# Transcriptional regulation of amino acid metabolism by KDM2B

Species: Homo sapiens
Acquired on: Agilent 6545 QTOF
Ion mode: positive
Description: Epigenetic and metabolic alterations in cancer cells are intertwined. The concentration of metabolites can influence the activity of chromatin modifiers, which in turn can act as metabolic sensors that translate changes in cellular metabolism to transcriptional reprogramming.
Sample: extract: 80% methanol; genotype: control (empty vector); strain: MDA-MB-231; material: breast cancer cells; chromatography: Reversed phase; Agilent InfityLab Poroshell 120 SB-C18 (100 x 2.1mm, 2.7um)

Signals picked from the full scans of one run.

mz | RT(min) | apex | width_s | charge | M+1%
255.2420 | 13.64 | 1.4e6 | 21 | 1 | 16
294.2266 | 13.64 | 2.3e5 | 4 | - | -
237.1115 | 13.65 | 2.8e5 | 7 | - | -
300.3247 | 13.67 | 1.1e6 | 5 | 1 | 19
242.2297 | 13.67 | 1.7e5 | 13 | - | -
207.1375 | 13.69 | 6.9e5 | 5 | 1 | 19
193.1220 | 13.69 | 4.0e5 | 5 | - | -
177.1379 | 13.69 | 1.7e5 | 34 | - | -
528.6670 | 13.70 | 7.1e5 | 5 | 3 | 67
792.4952 | 13.70 | 6.4e5 | 5 | 2 | 89
246.1514 | 13.70 | 3.0e5 | 6 | - | -
821.5336 | 13.70 | 2.8e5 | 4 | 1 | 46
224.1638 | 13.70 | 1.8e5 | 5 | - | -
349.1059 | 13.71 | 3.3e5 | 5 | 1 | 22
240.1948 | 13.72 | 5.5e5 | 5 | - | -
239.1995 | 13.72 | 3.6e5 | 9 | - | -
303.2634 | 13.72 | 2.7e5 | 5 | - | -
523.9946 | 13.72 | 2.6e5 | 3 | 3 | 70
785.4894 | 13.74 | 5.5e5 | 6 | 2 | 90
427.2464 | 13.74 | 1.7e5 | 5 | - | -
342.1901 | 13.76 | 2.4e5 | 6 | 1 | 26
288.1950 | 13.76 | 2.1e5 | 6 | - | -
248.1845 | 13.76 | 1.9e5 | 7 | - | -
285.2047 | 13.77 | 4.2e5 | 10 | - | -
231.1582 | 13.77 | 2.1e5 | 6 | - | -
191.1422 | 13.78 | 1.4e6 | 5 | 1 | 15
387.1208 | 13.78 | 1.8e5 | 5 | 1 | 25
334.2211 | 13.79 | 1.2e6 | 5 | 1 | 17
312.2163 | 13.79 | 8.7e5 | 5 | 1 | 20
317.1949 | 13.79 | 7.2e5 | 5 | - | -
201.1267 | 13.79 | 5.0e5 | 5 | - | -
340.2472 | 13.79 | 2.5e5 | 5 | - | -
362.2523 | 13.79 | 2.2e5 | 5 | - | -
331.2106 | 13.79 | 1.9e5 | 4 | - | -
770.4826 | 13.81 | 2.2e5 | 4 | 2 | 88
227.1997 | 13.82 | 9.6e5 | 3 | - | -
153.1271 | 13.82 | 2.6e5 | 18 | - | -
513.9917 | 13.82 | 1.7e5 | 6 | 3 | 89
89.0793 | 13.83 | 2.6e5 | 9 | - | -
117.1022 | 13.84 | 3.5e5 | 13 | - | -
318.2798 | 13.84 | 3.2e5 | 3 | 1 | 17
169.1220 | 13.84 | 1.8e5 | 6 | - | -
925.5837 | 13.85 | 4.8e5 | 4 | 1 | 46
249.1478 | 13.85 | 2.5e5 | 6 | - | -
245.1934 | 13.85 | 2.0e5 | 17 | - | -
193.1220 | 13.86 | 4.2e5 | 5 | - | -
537.2171 | 13.86 | 2.5e5 | 6 | 1 | 33
136.0212 | 13.86 | 2.2e5 | 21 | - | -
169.0854 | 13.86 | 2.2e5 | 40 | - | -
254.1740 | 13.88 | 1.2e6 | 5 | - | -
352.0804 | 13.88 | 4.7e5 | 5 | 1 | 22
107.0492 | 13.88 | 3.8e5 | 6 | - | -
205.1216 | 13.88 | 2.8e5 | 6 | - | -
235.1686 | 13.88 | 2.8e5 | 22 | - | -
443.1117 | 13.88 | 2.7e5 | 5 | 1 | 39
520.1918 | 13.88 | 2.0e5 | 6 | 1 | 23
282.1695 | 13.89 | 9.5e5 | 5 | - | -
225.0902 | 13.89 | 5.1e5 | 5 | - | -
318.2990 | 13.89 | 2.7e5 | 3 | 1 | 25
310.1999 | 13.89 | 2.1e5 | 5 | - | -
309.1685 | 13.89 | 1.7e5 | 3 | - | -
117.0910 | 13.90 | 3.0e5 | 7 | - | -
272.2572 | 13.91 | 5.0e5 | 5 | 1 | 13
243.1945 | 13.91 | 4.2e5 | 6 | - | -
478.2053 | 13.91 | 3.5e5 | 5 | 1 | 27
242.2110 | 13.91 | 2.4e5 | 6 | - | -
792.4948 | 13.92 | 1.2e6 | 3 | 2 | 99
229.1792 | 13.92 | 4.0e5 | 8 | - | -
346.1274 | 13.92 | 2.4e5 | 4 | 1 | 27
127.1114 | 13.92 | 1.7e5 | 7 | - | -
534.3424 | 13.92 | 1.7e5 | 3 | 3 | 75
197.1530 | 13.93 | 4.7e5 | 16 | - | -
151.1476 | 13.93 | 4.5e5 | 5 | - | -
227.1996 | 13.93 | 2.5e5 | 14 | - | -
235.1319 | 13.95 | 4.2e5 | 3 | - | -
284.1850 | 13.95 | 4.1e5 | 6 | - | -
86.0604 | 13.95 | 1.8e5 | 8 | - | -
338.1585 | 13.96 | 2.6e5 | 6 | - | -
161.0593 | 13.96 | 2.3e5 | 5 | - | -
785.4901 | 13.97 | 1.2e6 | 5 | 2 | 92
523.9944 | 13.97 | 6.4e5 | 5 | 3 | 75
289.2362 | 13.99 | 1.7e5 | 11 | - | -
277.2000 | 14.00 | 9.8e5 | 4 | 1 | 15
288.2890 | 14.00 | 5.7e5 | 5 | - | -
280.1873 | 14.00 | 4.2e5 | 4 | - | -
322.2577 | 14.00 | 3.1e5 | 5 | 1 | 19
318.2261 | 14.00 | 2.4e5 | 8 | - | -
267.1948 | 14.00 | 2.1e5 | 3 | - | -
433.3304 | 14.02 | 2.8e5 | 79 | - | -
217.1215 | 14.02 | 2.4e5 | 6 | - | -
285.2047 | 14.03 | 5.1e5 | 5 | - | -
271.1899 | 14.03 | 3.4e5 | 3 | - | -
287.2681 | 14.03 | 2.1e5 | 3 | - | -
533.3238 | 14.04 | 5.2e5 | 5 | 1 | 34
246.2056 | 14.04 | 2.1e5 | 17 | - | -
312.1797 | 14.04 | 2.0e5 | 3 | - | -
183.1738 | 14.05 | 2.0e5 | 11 | - | -
315.1220 | 14.09 | 1.2e6 | 5 | 1 | 22
150.0625 | 14.09 | 1.8e5 | 3 | - | -
360.1798 | 14.10 | 5.8e5 | 5 | 1 | 22
347.2684 | 14.10 | 1.7e5 | 4 | - | -
285.2892 | 14.11 | 9.1e5 | 5 | 1 | 22
227.1632 | 14.11 | 2.2e5 | 5 | - | -
245.1742 | 14.12 | 9.9e5 | 4 | - | -
294.2051 | 14.12 | 9.3e5 | 3 | 1 | 14
259.1897 | 14.12 | 8.6e5 | 4 | - | -
277.1793 | 14.12 | 4.8e5 | 5 | - | -
129.1270 | 14.12 | 4.6e5 | 4 | - | -
267.1558 | 14.12 | 2.5e5 | 3 | - | -
322.2371 | 14.12 | 2.2e5 | 5 | - | -
221.1167 | 14.13 | 6.8e5 | 5 | 1 | 15
116.1433 | 14.13 | 5.0e5 | 10 | - | -
253.1787 | 14.13 | 3.8e5 | 8 | - | -
271.2736 | 14.13 | 3.4e5 | 4 | - | -
450.2683 | 14.13 | 1.9e5 | 8 | - | -
270.2613 | 14.14 | 2.2e5 | 15 | - | -
302.1957 | 14.14 | 1.8e5 | 3 | - | -
333.2165 | 14.16 | 3.1e5 | 3 | - | -
426.1323 | 14.17 | 8.6e5 | 5 | 1 | 25
265.1786 | 14.17 | 6.1e5 | 5 | 1 | 14
186.2209 | 14.17 | 5.3e5 | 4 | - | -
203.1422 | 14.17 | 2.4e5 | 5 | - | -
153.0906 | 14.17 | 1.7e5 | 20 | - | -
287.1400 | 14.19 | 6.8e5 | 5 | - | -
209.1527 | 14.19 | 4.2e5 | 6 | - | -
111.1167 | 14.19 | 3.9e5 | 8 | - | -
304.1659 | 14.19 | 3.7e5 | 6 | - | -
280.1873 | 14.19 | 2.6e5 | 5 | - | -
226.1792 | 14.20 | 1.5e6 | 5 | - | -
303.2634 | 14.20 | 1.4e6 | 4 | - | -
288.2890 | 14.20 | 1.1e6 | 3 | 1 | 20
301.2835 | 14.20 | 6.3e5 | 5 | - | -
177.0540 | 14.20 | 5.2e5 | 4 | - | -
217.1792 | 14.20 | 3.0e5 | 8 | - | -
296.1846 | 14.20 | 2.3e5 | 4 | - | -
198.1847 | 14.20 | 1.9e5 | 6 | - | -
319.1662 | 14.20 | 1.7e5 | 6 | - | -
185.1530 | 14.21 | 2.3e5 | 12 | - | -
490.2791 | 14.22 | 3.4e5 | 5 | 1 | 30
476.2451 | 14.22 | 1.9e5 | 4 | - | -
281.1374 | 14.22 | 1.9e5 | 5 | - | -
270.3142 | 14.24 | 1.1e6 | 4 | 1 | 19
488.3003 | 14.24 | 4.0e5 | 4 | 1 | 27
136.1117 | 14.24 | 2.3e5 | 13 | - | -
458.2332 | 14.24 | 2.0e5 | 4 | - | -
310.1999 | 14.24 | 1.9e5 | 9 | - | -
219.1735 | 14.26 | 2.2e5 | 25 | - | -
346.3094 | 14.27 | 4.8e5 | 5 | 1 | 26
220.1454 | 14.28 | 2.8e5 | 5 | - | -
101.0963 | 14.28 | 2.3e5 | 61 | - | -
256.2622 | 14.28 | 1.7e5 | 3 | - | -
136.0212 | 14.29 | 2.5e5 | 20 | - | -
179.0630 | 14.31 | 9.6e5 | 229 | - | -
116.0706 | 14.32 | 5.7e5 | 11 | - | -
309.0913 | 14.32 | 2.3e5 | 4 | 1 | 22
117.1022 | 14.33 | 3.4e5 | 51 | - | -
285.2047 | 14.34 | 2.9e5 | 8 | - | -
267.1948 | 14.34 | 2.6e5 | 9 | - | -
237.1842 | 14.35 | 2.4e5 | 15 | - | -
159.1124 | 14.36 | 1.1e6 | 232 | - | -
322.1644 | 14.36 | 2.4e5 | 4 | 1 | 23
302.2317 | 14.36 | 2.4e5 | 7 | - | -
359.2415 | 14.37 | 2.2e5 | 4 | - | -
392.2535 | 14.40 | 7.5e5 | 5 | 1 | 21
409.2808 | 14.40 | 7.4e5 | 5 | 1 | 21
183.1374 | 14.40 | 1.8e5 | 5 | - | -
248.1846 | 14.41 | 1.8e5 | 22 | - | -
139.1112 | 14.41 | 1.7e5 | 67 | - | -
260.1850 | 14.42 | 1.2e6 | 6 | 1 | 9
338.2310 | 14.42 | 4.1e5 | 4 | - | -
229.1427 | 14.42 | 2.8e5 | 3 | - | -
151.1476 | 14.42 | 2.2e5 | 10 | - | -
213.1841 | 14.44 | 3.1e5 | 100 | - | -
287.2208 | 14.44 | 2.8e5 | 10 | - | -
225.1952 | 14.46 | 1.2e6 | 30 | - | -
214.0889 | 14.46 | 6.5e5 | 181 | - | -
302.1956 | 14.46 | 5.2e5 | 6 | 1 | 14
202.1796 | 14.47 | 2.2e5 | 5 | - | -
312.2163 | 14.47 | 1.9e5 | 4 | - | -
185.1530 | 14.48 | 5.1e5 | 6 | - | -
167.1427 | 14.48 | 2.6e5 | 6 | - | -
229.1793 | 14.48 | 1.8e5 | 7 | - | -
254.2106 | 14.49 | 5.4e5 | 4 | - | -
220.2050 | 14.49 | 4.4e5 | 5 | - | -
311.2323 | 14.49 | 2.3e5 | 6 | - | -
231.1373 | 14.50 | 3.5e5 | 4 | - | -
506.2018 | 14.50 | 3.3e5 | 4 | 1 | 21
331.1164 | 14.51 | 3.4e5 | 5 | - | -
348.1428 | 14.51 | 2.8e5 | 4 | - | -
370.2573 | 14.51 | 2.4e5 | 4 | - | -
227.1996 | 14.51 | 2.2e5 | 24 | - | -
304.2475 | 14.51 | 1.7e5 | 20 | - | -
233.1526 | 14.54 | 3.2e5 | 7 | - | -
353.2210 | 14.55 | 3.1e5 | 6 | 1 | 24
437.0308 | 14.55 | 2.8e5 | 4 | 1 | 29
250.1795 | 14.55 | 2.7e5 | 4 | - | -
318.2262 | 14.55 | 2.7e5 | 16 | - | -
274.2365 | 14.56 | 4.7e5 | 3 | - | -
183.1738 | 14.56 | 2.6e5 | 16 | - | -
271.2259 | 14.57 | 5.3e5 | 12 | - | -
478.2626 | 14.57 | 4.5e5 | 6 | 1 | 27
310.1999 | 14.58 | 1.5e6 | 5 | 1 | 19
259.1897 | 14.59 | 4.3e5 | 5 | - | -
443.1117 | 14.59 | 3.7e5 | 5 | 1 | 20
282.2056 | 14.59 | 3.4e5 | 4 | - | -
265.1786 | 14.59 | 3.3e5 | 5 | - | -
245.1742 | 14.59 | 3.2e5 | 5 | - | -
104.1070 | 14.59 | 2.8e5 | 11 | - | -
185.1643 | 14.59 | 1.8e5 | 7 | - | -
286.2364 | 14.61 | 3.2e5 | 6 | - | -
319.2949 | 14.63 | 1.3e6 | 5 | 1 | 18
306.1617 | 14.63 | 4.0e5 | 5 | 1 | 11
221.1526 | 14.63 | 2.5e5 | 8 | - | -
261.1793 | 14.63 | 2.4e5 | 3 | - | -
174.9877 | 14.63 | 1.7e5 | 11 | - | -
239.2109 | 14.64 | 4.5e5 | 6 | 1 | 16
210.1843 | 14.64 | 2.4e5 | 5 | - | -
111.0803 | 14.64 | 2.3e5 | 28 | - | -
336.1038 | 14.66 | 6.1e5 | 4 | 1 | 21
256.2263 | 14.66 | 3.1e5 | 6 | - | -
319.0772 | 14.66 | 2.3e5 | 5 | - | -
233.1889 | 14.68 | 1.5e6 | 5 | 1 | 15
309.2048 | 14.68 | 4.9e5 | 5 | - | -
442.2789 | 14.68 | 3.1e5 | 4 | 1 | 26
375.2996 | 14.68 | 2.8e5 | 4 | - | -
121.1010 | 14.68 | 1.8e5 | 67 | - | -
430.8872 | 14.69 | 9.3e5 | 5 | 1 | 11
447.9139 | 14.69 | 9.0e5 | 4 | 1 | 12
355.1486 | 14.69 | 4.8e5 | 4 | 1 | 16
399.1210 | 14.69 | 3.8e5 | 4 | 1 | 29
434.8810 | 14.69 | 3.4e5 | 4 | - | -
372.1753 | 14.69 | 1.9e5 | 3 | - | -
163.9763 | 14.70 | 5.6e5 | 5 | - | -
428.8905 | 14.70 | 5.0e5 | 3 | - | -
445.9160 | 14.70 | 4.9e5 | 4 | - | -
451.9078 | 14.70 | 3.0e5 | 5 | - | -
136.1117 | 14.70 | 2.5e5 | 28 | - | -
243.1946 | 14.71 | 1.4e6 | 10 | - | -
181.0376 | 14.71 | 7.5e5 | 179 | - | -
236.2214 | 14.71 | 4.0e5 | 5 | - | -
219.1950 | 14.71 | 4.0e5 | 5 | - | -
311.2322 | 14.72 | 7.4e5 | 4 | 1 | 17
153.1270 | 14.72 | 2.7e5 | 19 | - | -
209.1892 | 14.72 | 2.3e5 | 3 | - | -
255.1946 | 14.72 | 2.2e5 | 50 | - | -
91.0564 | 14.73 | 4.4e5 | 181 | - | -
256.1901 | 14.73 | 2.3e5 | 3 | - | -
295.2259 | 14.73 | 2.0e5 | 21 | - | -
239.1635 | 14.75 | 7.0e5 | 3 | - | -
197.1894 | 14.76 | 2.5e5 | 10 | - | -
294.2051 | 14.77 | 1.2e6 | 4 | - | -
260.2210 | 14.77 | 6.7e5 | 15 | - | -
299.2208 | 14.77 | 3.8e5 | 6 | - | -
302.2318 | 14.77 | 3.6e5 | 6 | - | -
289.0847 | 14.77 | 3.5e5 | 4 | - | -
262.2008 | 14.78 | 1.1e6 | 6 | 1 | 13
285.2048 | 14.78 | 5.3e5 | 7 | - | -
111.1168 | 14.78 | 2.8e5 | 6 | - | -
267.1949 | 14.79 | 5.6e5 | 8 | - | -
310.1999 | 14.79 | 5.4e5 | 5 | - | -
376.2687 | 14.79 | 4.2e5 | 8 | - | -
359.2414 | 14.79 | 2.3e5 | 8 | - | -
211.1689 | 14.80 | 7.6e5 | 6 | 1 | 15
320.2427 | 14.80 | 2.9e5 | 10 | - | -
247.1686 | 14.81 | 1.8e5 | 3 | - | -
352.2214 | 14.83 | 6.9e5 | 5 | - | -
335.1954 | 14.83 | 6.7e5 | 4 | 1 | 23
272.2573 | 14.83 | 2.6e5 | 7 | - | -
205.1577 | 14.83 | 1.7e5 | 3 | - | -
287.2208 | 14.84 | 5.7e5 | 5 | - | -
276.2156 | 14.84 | 4.2e5 | 5 | - | -
269.2100 | 14.84 | 2.9e5 | 6 | - | -
259.1897 | 14.84 | 2.6e5 | 6 | - | -
104.0755 | 14.84 | 2.5e5 | 3 | - | -
273.2051 | 14.84 | 2.2e5 | 6 | - | -
279.1582 | 14.84 | 1.7e5 | 12 | - | -
483.1430 | 14.85 | 1.2e6 | 4 | 1 | 32
324.2157 | 14.85 | 3.2e5 | 3 | - | -
274.2731 | 14.85 | 3.0e5 | 18 | - | -
322.2002 | 14.86 | 2.4e5 | 5 | - | -
139.1112 | 14.86 | 1.8e5 | 15 | - | -
297.2413 | 14.87 | 4.2e5 | 17 | 1 | 22
181.1581 | 14.87 | 2.4e5 | 29 | - | -
314.2683 | 14.87 | 1.9e5 | 6 | - | -
104.1070 | 14.88 | 3.3e5 | 5 | - | -
130.9625 | 14.88 | 2.2e5 | 33 | - | -
326.2309 | 14.90 | 1.9e5 | 5 | - | -
240.2141 | 14.90 | 1.8e5 | 5 | - | -
291.1943 | 14.91 | 3.0e5 | 5 | - | -
302.1375 | 14.91 | 2.6e5 | 3 | - | -
197.1530 | 14.91 | 2.1e5 | 15 | - | -
349.1058 | 14.92 | 1.5e6 | 5 | 1 | 20
354.2837 | 14.92 | 4.4e5 | 4 | 1 | 17
253.2149 | 14.92 | 2.5e5 | 6 | - | -
127.1115 | 14.92 | 1.8e5 | 57 | - | -
286.2365 | 14.93 | 1.7e5 | 6 | - | -
269.2580 | 14.94 | 5.0e5 | 6 | 1 | 20
209.1527 | 14.94 | 3.8e5 | 8 | - | -
272.2211 | 14.94 | 3.5e5 | 6 | - | -
421.1267 | 14.95 | 2.7e5 | 3 | - | -
294.2051 | 14.96 | 1.1e6 | 4 | - | -
221.1167 | 14.96 | 8.1e5 | 5 | 1 | 14
191.1535 | 14.96 | 3.0e5 | 83 | - | -
198.1846 | 14.96 | 2.2e5 | 39 | - | -
203.1059 | 14.98 | 1.0e6 | 4 | 1 | 18
293.1738 | 14.98 | 4.2e5 | 6 | - | -
322.2368 | 14.98 | 3.2e5 | 3 | - | -
238.1431 | 14.98 | 2.6e5 | 4 | - | -
274.2731 | 14.98 | 2.5e5 | 5 | - | -
269.2101 | 14.99 | 4.5e5 | 10 | - | -
117.1022 | 14.99 | 3.0e5 | 17 | - | -
372.1346 | 15.00 | 9.3e5 | 4 | 1 | 26
166.9846 | 15.00 | 7.0e5 | 64 | - | -
400.1670 | 15.00 | 2.8e5 | 4 | - | -
104.0755 | 15.00 | 2.4e5 | 10 | - | -
324.3072 | 15.00 | 2.3e5 | 9 | - | -
153.1270 | 15.00 | 1.7e5 | 6 | - | -
313.2365 | 15.01 | 7.9e5 | 13 | 1 | 20
330.2623 | 15.01 | 7.3e5 | 25 | 1 | 31
295.2260 | 15.01 | 5.5e5 | 21 | - | -
374.1584 | 15.01 | 2.2e5 | 5 | - | -
167.1063 | 15.01 | 2.0e5 | 31 | - | -
223.1687 | 15.02 | 1.9e5 | 40 | - | -
270.2416 | 15.03 | 7.2e5 | 5 | - | -
517.3298 | 15.03 | 1.9e5 | 3 | - | -
444.4575 | 15.03 | 1.7e5 | 40 | - | -
305.1733 | 15.05 | 8.1e5 | 6 | 1 | 19
404.2641 | 15.05 | 5.6e5 | 6 | 1 | 20
322.2001 | 15.05 | 4.8e5 | 8 | 1 | 22
183.1010 | 15.05 | 2.3e5 | 152 | - | -
280.1874 | 15.05 | 2.0e5 | 4 | - | -
260.2209 | 15.06 | 4.6e5 | 8 | - | -
329.1522 | 15.07 | 4.4e5 | 4 | - | -
336.1037 | 15.07 | 3.9e5 | 5 | - | -
248.1846 | 15.07 | 2.1e5 | 6 | - | -
185.1530 | 15.07 | 1.9e5 | 4 | - | -
319.0773 | 15.07 | 1.8e5 | 8 | - | -
324.2519 | 15.08 | 1.4e6 | 5 | 1 | 21
301.1768 | 15.08 | 9.7e5 | 3 | 1 | 16
365.1402 | 15.08 | 7.7e5 | 5 | 1 | 19
379.1184 | 15.08 | 7.6e5 | 5 | 1 | 22
283.2733 | 15.08 | 4.9e5 | 3 | - | -
363.1462 | 15.08 | 2.8e5 | 4 | - | -
111.0804 | 15.08 | 2.6e5 | 86 | - | -
620.3620 | 15.08 | 2.4e5 | 4 | - | -
302.3041 | 15.09 | 1.4e6 | 4 | 1 | 21
274.2365 | 15.09 | 3.7e5 | 11 | - | -
113.0596 | 15.09 | 2.0e5 | 252 | - | -
304.2476 | 15.10 | 3.1e5 | 19 | - | -
485.1223 | 15.10 | 2.6e5 | 4 | - | -
334.1150 | 15.10 | 2.0e5 | 29 | - | -
251.1997 | 15.10 | 1.9e5 | 46 | - | -
362.2526 | 15.13 | 4.5e5 | 6 | - | -
345.2263 | 15.13 | 4.5e5 | 5 | - | -
343.1528 | 15.13 | 2.5e5 | 4 | - | -
360.1797 | 15.13 | 2.0e5 | 4 | - | -
339.3354 | 15.13 | 1.9e5 | 17 | - | -
285.2413 | 15.14 | 2.5e5 | 6 | - | -
221.1530 | 15.14 | 2.2e5 | 6 | - | -
197.1894 | 15.14 | 2.1e5 | 4 | - | -
253.2151 | 15.14 | 2.0e5 | 10 | - | -
444.4213 | 15.14 | 1.9e5 | 7 | - | -
286.2367 | 15.15 | 2.3e5 | 11 | - | -
153.0905 | 15.15 | 2.0e5 | 29 | - | -
300.2889 | 15.16 | 3.3e5 | 26 | - | -
299.2574 | 15.16 | 2.0e5 | 8 | - | -
332.1187 | 15.17 | 1.1e6 | 40 | - | -
223.0629 | 15.17 | 8.6e5 | 20 | - | -
853.2252 | 15.17 | 6.1e5 | 4 | 1 | 62
527.0419 | 15.17 | 2.2e5 | 6 | 1 | 42
119.0855 | 15.18 | 4.6e5 | 165 | - | -
449.0985 | 15.18 | 2.2e5 | 6 | - | -
324.3072 | 15.18 | 2.0e5 | 3 | - | -
274.2002 | 15.20 | 5.0e5 | 6 | - | -
325.2477 | 15.20 | 1.8e5 | 5 | - | -
225.1840 | 15.22 | 7.0e5 | 12 | - | -
262.2008 | 15.22 | 5.3e5 | 5 | - | -
444.4572 | 15.22 | 2.0e5 | 13 | - | -
203.1424 | 15.22 | 1.8e5 | 9 | - | -
318.2990 | 15.23 | 1.0e6 | 5 | 1 | 20
117.0910 | 15.23 | 3.0e5 | 5 | - | -
150.0151 | 15.23 | 1.7e5 | 86 | - | -
315.0916 | 15.24 | 3.1e5 | 39 | - | -
104.0755 | 15.24 | 2.5e5 | 6 | - | -
317.2673 | 15.24 | 2.3e5 | 11 | - | -
101.0599 | 15.24 | 2.0e5 | 6 | - | -
151.1114 | 15.24 | 1.7e5 | 137 | - | -
163.1114 | 15.25 | 9.8e5 | 5 | - | -
301.1880 | 15.25 | 9.4e5 | 4 | - | -
352.2951 | 15.25 | 8.5e5 | 5 | - | -
243.1946 | 15.25 | 8.4e5 | 10 | - | -
379.1307 | 15.25 | 7.2e5 | 5 | 1 | 18
302.2317 | 15.25 | 5.0e5 | 6 | - | -
267.1950 | 15.25 | 5.0e5 | 5 | - | -
135.0801 | 15.25 | 4.5e5 | 168 | - | -
285.2047 | 15.25 | 3.8e5 | 6 | - | -
366.2745 | 15.25 | 3.1e5 | 4 | - | -
363.1578 | 15.25 | 2.8e5 | 3 | - | -
333.1180 | 15.25 | 2.4e5 | 37 | - | -
197.1892 | 15.25 | 2.3e5 | 7 | - | -
